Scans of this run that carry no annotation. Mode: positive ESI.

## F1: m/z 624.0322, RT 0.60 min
393.968 | 4; 455.986 | 4; 475.993 | 4; 477.990 | 8;
540.008 | 16; 558.016 | 5; 622.029 | 100; 624.033 | 4

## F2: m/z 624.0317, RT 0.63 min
393.971 | 5; 413.977 | 3; 475.993 | 5; 477.988 | 9;
540.006 | 13; 558.016 | 6; 622.028 | 100; 624.031 | 5

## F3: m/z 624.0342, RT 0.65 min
351.957 | 4; 393.971 | 3; 455.987 | 3; 475.994 | 3;
477.987 | 6; 540.004 | 15; 558.015 | 4; 622.029 | 100

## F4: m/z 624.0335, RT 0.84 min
393.967 | 4; 413.978 | 3; 455.983 | 3; 475.994 | 4;
477.990 | 5; 540.006 | 14; 558.018 | 4; 622.029 | 100;
624.035 | 3

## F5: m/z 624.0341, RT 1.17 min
393.971 | 4; 455.987 | 3; 475.994 | 4; 477.990 | 5;
540.005 | 13; 558.016 | 5; 622.029 | 100; 624.034 | 3

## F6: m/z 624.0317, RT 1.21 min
331.953 | 4; 393.971 | 4; 455.986 | 3; 477.990 | 5;
540.006 | 15; 558.017 | 4; 622.030 | 100; 624.032 | 3

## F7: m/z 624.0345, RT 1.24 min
455.986 | 4; 475.994 | 5; 477.990 | 6; 540.005 | 16;
558.016 | 6; 622.030 | 100

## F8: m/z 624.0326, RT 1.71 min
331.955 | 3; 413.975 | 4; 455.986 | 4; 475.992 | 5;
477.988 | 8; 540.005 | 15; 558.017 | 6; 622.029 | 100;
624.037 | 3

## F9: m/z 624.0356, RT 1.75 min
393.971 | 4; 413.978 | 4; 455.985 | 4; 475.997 | 3;
477.989 | 6; 540.005 | 12; 558.017 | 6; 622.030 | 100

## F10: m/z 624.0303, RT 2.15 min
393.970 | 5; 413.978 | 3; 455.988 | 3; 475.995 | 5;
477.988 | 8; 540.004 | 18; 558.017 | 7; 622.029 | 100;
624.033 | 4

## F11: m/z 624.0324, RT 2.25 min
351.959 | 4; 393.970 | 4; 455.989 | 4; 475.996 | 4;
477.988 | 7; 540.005 | 14; 558.016 | 5; 622.029 | 100;
624.040 | 6

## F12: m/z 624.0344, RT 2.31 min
331.957 | 3; 393.969 | 4; 413.973 | 3; 415.969 | 4;
455.989 | 4; 475.993 | 4; 477.988 | 6; 540.008 | 15;
558.013 | 7; 622.029 | 100

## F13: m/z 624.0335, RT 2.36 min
393.968 | 3; 415.971 | 3; 455.988 | 4; 475.991 | 4;
477.989 | 7; 540.005 | 16; 558.015 | 8; 622.030 | 100;
624.034 | 5

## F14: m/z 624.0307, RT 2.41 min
393.969 | 4; 415.972 | 4; 455.987 | 5; 475.993 | 4;
477.989 | 8; 540.005 | 16; 558.015 | 5; 622.029 | 100;
624.039 | 3

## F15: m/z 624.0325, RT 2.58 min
393.972 | 5; 475.992 | 4; 477.990 | 4; 540.006 | 13;
558.019 | 6; 622.030 | 100; 624.033 | 4

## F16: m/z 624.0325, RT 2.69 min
393.973 | 4; 475.994 | 3; 477.990 | 6; 540.006 | 10;
558.016 | 5; 622.030 | 100

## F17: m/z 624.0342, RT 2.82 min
331.951 | 4; 393.970 | 4; 475.994 | 4; 477.989 | 8;
540.008 | 13; 558.015 | 5; 622.030 | 100; 624.032 | 4

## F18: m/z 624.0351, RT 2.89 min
393.968 | 5; 413.973 | 4; 415.973 | 4; 455.987 | 4;
475.996 | 3; 477.988 | 11; 540.005 | 15; 558.014 | 5;
622.029 | 100

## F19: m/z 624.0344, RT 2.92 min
455.985 | 4; 475.991 | 4; 477.988 | 5; 540.006 | 14;
558.016 | 3; 622.029 | 100

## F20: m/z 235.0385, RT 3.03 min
97.996 | 8; 118.924 | 9; 131.056 | 8; 132.972 | 9;
134.916 | 9; 142.055 | 9; 143.060 | 15; 144.054 | 7;
150.929 | 9; 150.958 | 9; 152.896 | 8; 153.045 | 12;
154.048 | 10; 155.047 | 10; 155.126 | 9; 162.952 | 10;
170.069 | 7; 170.914 | 10; 170.959 | 9; 171.058 | 7;
188.927 | 8; 188.996 | 7; 201.076 | 9; 204.035 | 14;
205.040 | 100; 206.042 | 32; 207.036 | 39; 230.051 | 7

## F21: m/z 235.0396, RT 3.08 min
99.862 | 10; 116.056 | 9; 119.060 | 9; 122.019 | 10;
128.964 | 8; 129.020 | 12; 132.908 | 9; 143.060 | 14;
148.931 | 9; 152.948 | 22; 153.044 | 16; 154.051 | 8;
170.070 | 23; 179.018 | 9; 180.923 | 9; 191.934 | 9;
192.119 | 12; 194.947 | 14; 197.015 | 9; 200.209 | 10;
202.994 | 10; 204.030 | 9; 205.039 | 100; 206.043 | 30;
207.037 | 44; 207.084 | 8; 211.947 | 8; 232.882 | 10

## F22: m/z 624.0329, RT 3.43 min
415.976 | 3; 455.987 | 5; 475.989 | 4; 477.991 | 3;
540.005 | 16; 558.014 | 5; 622.029 | 100; 624.034 | 3

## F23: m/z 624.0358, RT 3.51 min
331.957 | 3; 413.979 | 3; 475.996 | 4; 477.991 | 7;
540.006 | 10; 558.018 | 6; 622.030 | 100; 624.030 | 4

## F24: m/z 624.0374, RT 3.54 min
393.971 | 5; 415.969 | 4; 475.992 | 3; 477.991 | 6;
540.008 | 13; 558.020 | 6; 622.029 | 100; 622.112 | 3

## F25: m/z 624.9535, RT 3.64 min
393.969 | 8; 413.975 | 5; 415.970 | 4; 455.988 | 4;
475.996 | 3; 477.986 | 10; 540.004 | 19; 541.014 | 5;
558.019 | 7; 622.029 | 100; 623.032 | 41

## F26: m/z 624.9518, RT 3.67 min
331.953 | 3; 393.968 | 7; 395.968 | 4; 413.978 | 4;
415.977 | 5; 475.993 | 6; 477.989 | 7; 540.004 | 15;
558.018 | 7; 622.031 | 100; 623.033 | 34

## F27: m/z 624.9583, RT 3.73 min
393.971 | 7; 415.975 | 4; 477.990 | 12; 486.862 | 3;
540.012 | 14; 541.015 | 4; 558.024 | 5; 559.012 | 3;
622.033 | 100; 623.038 | 36

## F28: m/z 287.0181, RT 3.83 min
55.961 | 8; 92.047 | 28; 93.050 | 9; 107.088 | 9;
108.043 | 70; 109.048 | 23; 126.976 | 8; 131.011 | 11;
134.981 | 9; 137.021 | 9; 156.011 | 100; 157.016 | 9;
158.011 | 17; 170.962 | 9; 174.906 | 9; 175.909 | 9;
179.015 | 9; 186.971 | 7; 187.107 | 9; 192.025 | 7;
193.093 | 7; 197.132 | 8; 220.065 | 9; 233.069 | 8;
240.999 | 9; 254.076 | 8; 285.227 | 8; 287.017 | 12

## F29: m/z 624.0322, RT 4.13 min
393.969 | 4; 415.972 | 3; 455.984 | 5; 475.996 | 4;
477.989 | 7; 540.004 | 15; 558.017 | 6; 622.030 | 100;
624.034 | 4

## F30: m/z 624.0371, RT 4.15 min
351.959 | 4; 393.970 | 5; 475.994 | 5; 477.987 | 7;
540.004 | 16; 558.016 | 5; 622.030 | 100; 624.032 | 3

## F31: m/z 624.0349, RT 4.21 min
393.974 | 4; 455.993 | 3; 475.997 | 3; 477.991 | 5;
540.004 | 15; 558.013 | 5; 622.029 | 100; 624.034 | 5

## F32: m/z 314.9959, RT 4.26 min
137.072 | 9; 143.061 | 10; 149.907 | 10; 156.891 | 8;
159.010 | 14; 161.009 | 8; 162.919 | 10; 170.074 | 17;
171.042 | 10; 180.804 | 10; 203.023 | 8; 204.025 | 10;
205.038 | 100; 205.093 | 10; 206.042 | 13; 207.037 | 29;
227.062 | 11; 227.960 | 9; 237.975 | 10; 237.998 | 8;
240.135 | 10; 262.774 | 10; 284.992 | 20; 285.998 | 8;
286.992 | 16; 289.877 | 9; 294.962 | 9; 295.192 | 11

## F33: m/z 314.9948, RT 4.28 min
97.992 | 7; 116.000 | 8; 116.043 | 7; 118.919 | 7;
143.060 | 9; 150.939 | 7; 156.978 | 8; 164.929 | 8;
165.981 | 9; 170.073 | 11; 179.018 | 9; 186.964 | 7;
189.196 | 7; 204.025 | 7; 204.862 | 7; 205.039 | 100;
206.044 | 8; 207.036 | 36; 226.986 | 8; 230.081 | 7;
232.924 | 7; 237.032 | 10; 239.003 | 8; 247.086 | 8;
255.892 | 8; 284.998 | 21; 286.998 | 7; 295.061 | 9

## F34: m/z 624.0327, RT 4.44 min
393.968 | 4; 415.974 | 4; 455.984 | 5; 477.990 | 7;
540.004 | 16; 558.016 | 4; 622.029 | 100; 624.033 | 3

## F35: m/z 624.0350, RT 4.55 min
393.969 | 4; 415.976 | 4; 455.985 | 4; 475.996 | 4;
477.988 | 9; 540.007 | 19; 558.016 | 7; 622.030 | 100;
624.035 | 3

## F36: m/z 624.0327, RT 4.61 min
393.972 | 4; 415.973 | 3; 455.988 | 3; 475.995 | 4;
477.988 | 6; 540.005 | 16; 558.015 | 6; 622.029 | 100

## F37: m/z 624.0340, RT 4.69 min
393.970 | 5; 415.974 | 3; 475.993 | 4; 477.988 | 7;
540.004 | 14; 558.017 | 6; 622.029 | 100; 624.031 | 4

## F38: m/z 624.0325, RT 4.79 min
393.969 | 3; 477.987 | 7; 540.005 | 13; 558.017 | 5;
622.030 | 100; 624.037 | 4

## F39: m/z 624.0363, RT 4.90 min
290.925 | 3; 393.971 | 4; 413.974 | 4; 455.990 | 5;
475.991 | 4; 477.988 | 7; 540.005 | 13; 558.016 | 5;
622.029 | 100; 624.039 | 3

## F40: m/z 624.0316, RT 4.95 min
331.954 | 4; 415.969 | 4; 475.994 | 5; 477.989 | 7;
540.005 | 15; 558.017 | 4; 622.029 | 100

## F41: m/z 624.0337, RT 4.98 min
289.943 | 4; 393.967 | 4; 455.984 | 4; 475.991 | 5;
477.989 | 8; 540.008 | 17; 622.029 | 100; 622.132 | 3;
624.034 | 4

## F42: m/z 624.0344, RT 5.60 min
393.971 | 4; 415.973 | 3; 475.990 | 4; 477.994 | 6;
540.006 | 14; 558.018 | 5; 622.029 | 100

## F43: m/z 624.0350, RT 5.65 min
413.978 | 4; 455.989 | 6; 475.995 | 6; 477.989 | 9;
540.008 | 16; 541.008 | 4; 558.018 | 5; 622.029 | 100;
624.037 | 4

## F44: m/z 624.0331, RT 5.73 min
331.953 | 3; 393.969 | 5; 413.976 | 3; 475.992 | 3;
477.991 | 7; 540.006 | 15; 558.015 | 6; 622.030 | 100;
624.039 | 3

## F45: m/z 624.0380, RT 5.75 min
393.972 | 3; 455.988 | 3; 477.987 | 5; 540.004 | 14;
558.018 | 5; 622.029 | 100; 624.036 | 3

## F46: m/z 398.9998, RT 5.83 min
115.956 | 10; 130.021 | 10; 132.018 | 10; 133.970 | 12;
145.022 | 14; 169.065 | 23; 170.072 | 14; 198.141 | 12;
202.929 | 10; 204.032 | 69; 205.036 | 10; 206.029 | 60;
207.034 | 15; 220.026 | 100; 220.915 | 10; 221.031 | 22;
222.023 | 32; 236.967 | 10; 239.951 | 10; 267.994 | 26;
274.940 | 10; 279.913 | 10; 285.145 | 11; 288.896 | 10;
295.194 | 14; 315.995 | 11; 327.014 | 10; 330.015 | 10

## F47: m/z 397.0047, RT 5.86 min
115.956 | 15; 133.976 | 11; 143.064 | 13; 162.924 | 12;
169.064 | 22; 179.016 | 15; 184.053 | 11; 197.089 | 10;
204.034 | 100; 204.103 | 10; 205.038 | 21; 206.033 | 22;
207.055 | 10; 207.938 | 10; 220.027 | 69; 221.046 | 9;
222.026 | 11; 223.974 | 9; 226.959 | 9; 230.941 | 10;
262.929 | 11; 267.992 | 10; 289.217 | 10; 289.836 | 10;
313.199 | 14; 331.215 | 17; 336.102 | 10; 336.985 | 10

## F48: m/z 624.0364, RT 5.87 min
393.972 | 4; 415.973 | 3; 475.996 | 4; 477.989 | 9;
540.007 | 16; 558.014 | 4; 622.030 | 100

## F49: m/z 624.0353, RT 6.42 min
393.968 | 5; 413.976 | 3; 455.989 | 4; 477.990 | 9;
540.006 | 16; 541.005 | 3; 558.015 | 5; 622.029 | 100

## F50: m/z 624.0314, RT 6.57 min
393.969 | 3; 455.986 | 5; 475.993 | 3; 477.990 | 5;
540.007 | 12; 558.015 | 4; 622.029 | 100

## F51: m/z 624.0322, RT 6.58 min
393.971 | 5; 413.980 | 4; 455.988 | 3; 475.990 | 3;
477.990 | 9; 540.005 | 14; 558.011 | 6; 622.029 | 100;
624.033 | 3

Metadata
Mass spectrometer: maXis
This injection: blank or medium control
Sample: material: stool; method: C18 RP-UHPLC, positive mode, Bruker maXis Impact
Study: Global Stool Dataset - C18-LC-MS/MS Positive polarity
